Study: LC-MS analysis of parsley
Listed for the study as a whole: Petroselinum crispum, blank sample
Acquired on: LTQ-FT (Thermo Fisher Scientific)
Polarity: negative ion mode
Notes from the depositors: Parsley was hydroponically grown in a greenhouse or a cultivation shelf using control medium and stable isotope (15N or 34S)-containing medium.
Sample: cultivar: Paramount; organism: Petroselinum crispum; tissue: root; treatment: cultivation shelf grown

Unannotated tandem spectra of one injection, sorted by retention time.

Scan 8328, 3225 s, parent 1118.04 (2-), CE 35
strong (>30%): 955.54
medium (5-30%): 523.57 937.57
weak (<5%): 595.45 613.43 731.60 757.39 893.55 956.45 1099.52

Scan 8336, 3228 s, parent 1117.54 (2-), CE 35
strong (>30%): 955.57
medium (5-30%): 523.58 937.56
weak (<5%): 595.39 731.62 757.39 893.53 1099.47

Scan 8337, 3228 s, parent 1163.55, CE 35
strong (>30%): 633.73 981.77 1000.83 1001.54 1142.76 1143.63
medium (5-30%): 707.09 839.47 981.06 999.48 1010.33 1097.59 1118.67 1123.41

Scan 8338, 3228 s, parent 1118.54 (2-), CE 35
strong (>30%): 955.55 956.63
medium (5-30%): 523.49 937.56
weak (<5%): 524.57 569.60 595.42 596.44 731.61 757.67 893.54 938.49 1099.43 1100.58

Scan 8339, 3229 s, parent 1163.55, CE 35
strong (>30%): 576.47 851.37 944.14 982.42 1001.56 1002.47 1010.43 1032.79 1056.42 1083.25 1132.48 1143.85 1144.84 1146.48

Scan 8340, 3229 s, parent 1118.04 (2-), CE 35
strong (>30%): 955.56
medium (5-30%): 523.46 937.50
weak (<5%): 595.34 613.53 731.51 757.46 893.53 956.53 1099.57

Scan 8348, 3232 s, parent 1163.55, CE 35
strong (>30%): 856.73 905.83 978.76 1000.87 1002.41 1118.78 1120.25 1144.59
medium (5-30%): 545.35 919.44 1043.83 1125.05 1132.29 1146.65

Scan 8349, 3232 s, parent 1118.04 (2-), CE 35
strong (>30%): 955.57
medium (5-30%): 523.46 937.56
weak (<5%): 595.40 731.45 757.46 893.50 956.53 1099.46

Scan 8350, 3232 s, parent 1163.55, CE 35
strong (>30%): 526.35 939.88 1003.34 1009.99 1106.80 1117.53 1121.24
medium (5-30%): 499.68 893.46 935.66 981.46 1103.62 1147.50 1148.57

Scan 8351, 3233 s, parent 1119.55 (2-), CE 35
strong (>30%): 956.62 957.59
medium (5-30%): 523.53 524.50 955.73
weak (<5%): 525.50 595.61 596.36 894.57 937.65 938.59 939.58 1100.45 1101.54

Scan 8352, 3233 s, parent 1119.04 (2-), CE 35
strong (>30%): 955.75 956.60
medium (5-30%): 523.51 524.49 938.63 957.61
weak (<5%): 595.30 596.44 757.36 758.52 893.56 894.58 937.54 1100.44

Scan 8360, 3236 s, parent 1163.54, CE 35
strong (>30%): 1001.71 1093.10 1111.51 1147.50
medium (5-30%): 682.20 777.39 893.65 1002.54 1003.65 1011.13 1045.40 1067.23 1121.52 1141.26

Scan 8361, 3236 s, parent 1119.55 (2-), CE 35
strong (>30%): 955.80 956.61 957.56
medium (5-30%): 524.48 938.60
weak (<5%): 523.47 525.53 595.40 596.34 758.45 937.90 939.57 958.60 1100.57

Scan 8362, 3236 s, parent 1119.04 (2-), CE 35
strong (>30%): 955.74 956.61
medium (5-30%): 523.51 524.51 938.52 957.64
weak (<5%): 595.42 596.41 732.62 757.50 758.50 894.71 937.52 1100.56

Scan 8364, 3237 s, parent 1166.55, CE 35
strong (>30%): 1004.62 1006.13
medium (5-30%): 475.34 677.03 806.46 893.20 1104.05 1104.65 1121.77 1122.52 1148.09
weak (<5%): 594.50 1002.67 1063.25

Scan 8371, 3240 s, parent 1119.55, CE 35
strong (>30%): 956.60
medium (5-30%): 523.53 524.54 938.54 955.73 957.56
weak (<5%): 596.48 613.42 732.68 758.31 894.68 937.78 939.48 1100.51

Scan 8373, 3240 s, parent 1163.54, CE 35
strong (>30%): 826.41 1121.08 1147.88
medium (5-30%): 373.25 873.82 891.54 919.50 1003.70 1084.81 1107.29 1119.45 1134.01 1142.97 1145.75

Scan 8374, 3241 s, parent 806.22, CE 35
strong (>30%): 761.27 762.39
weak (<5%): 787.62

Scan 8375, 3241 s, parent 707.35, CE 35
strong (>30%): 495.40 531.41 689.43
medium (5-30%): 457.39 633.44 671.37
weak (<5%): 306.18 513.55 645.54

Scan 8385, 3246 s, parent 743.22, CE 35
strong (>30%): 545.24 699.26
medium (5-30%): 269.11 563.32

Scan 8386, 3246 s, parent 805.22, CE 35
strong (>30%): 761.38
medium (5-30%): 760.33
weak (<5%): 487.16 595.95 759.01

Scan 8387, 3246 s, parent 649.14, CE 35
strong (>30%): 605.31
weak (<5%): 313.30 399.33 473.34 513.17 586.50 588.77 591.06 606.27 607.40 616.62 631.19

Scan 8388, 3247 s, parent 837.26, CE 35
strong (>30%): 311.11 525.28
medium (5-30%): 511.28 687.42 807.28
weak (<5%): 339.21 463.22 495.08 625.20 639.22 655.20 669.21 792.63 819.64

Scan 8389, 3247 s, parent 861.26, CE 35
strong (>30%): 359.15 443.17 503.21
medium (5-30%): 401.12
weak (<5%): 282.98 327.06 344.19 387.30 415.12 427.16 431.17 473.29 517.22 829.31

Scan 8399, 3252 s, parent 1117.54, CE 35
strong (>30%): 955.54
medium (5-30%): 523.52
weak (<5%): 595.36 613.42 731.56 757.40 893.54 937.49 1099.55

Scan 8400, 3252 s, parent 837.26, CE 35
strong (>30%): 525.23
medium (5-30%): 311.21 511.23 687.36 807.35
weak (<5%): 327.32 463.33 495.17 625.34 639.32 655.38 669.42 793.48 819.01

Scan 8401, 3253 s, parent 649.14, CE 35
strong (>30%): 605.33
weak (<5%): 588.28 617.92 630.63

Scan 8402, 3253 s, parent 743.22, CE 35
strong (>30%): 545.23 699.24
medium (5-30%): 269.17 563.30
weak (<5%): 473.23

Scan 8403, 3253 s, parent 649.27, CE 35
strong (>30%): 605.35
weak (<5%): 631.45

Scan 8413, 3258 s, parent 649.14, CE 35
strong (>30%): 605.32
weak (<5%): 563.50 603.36
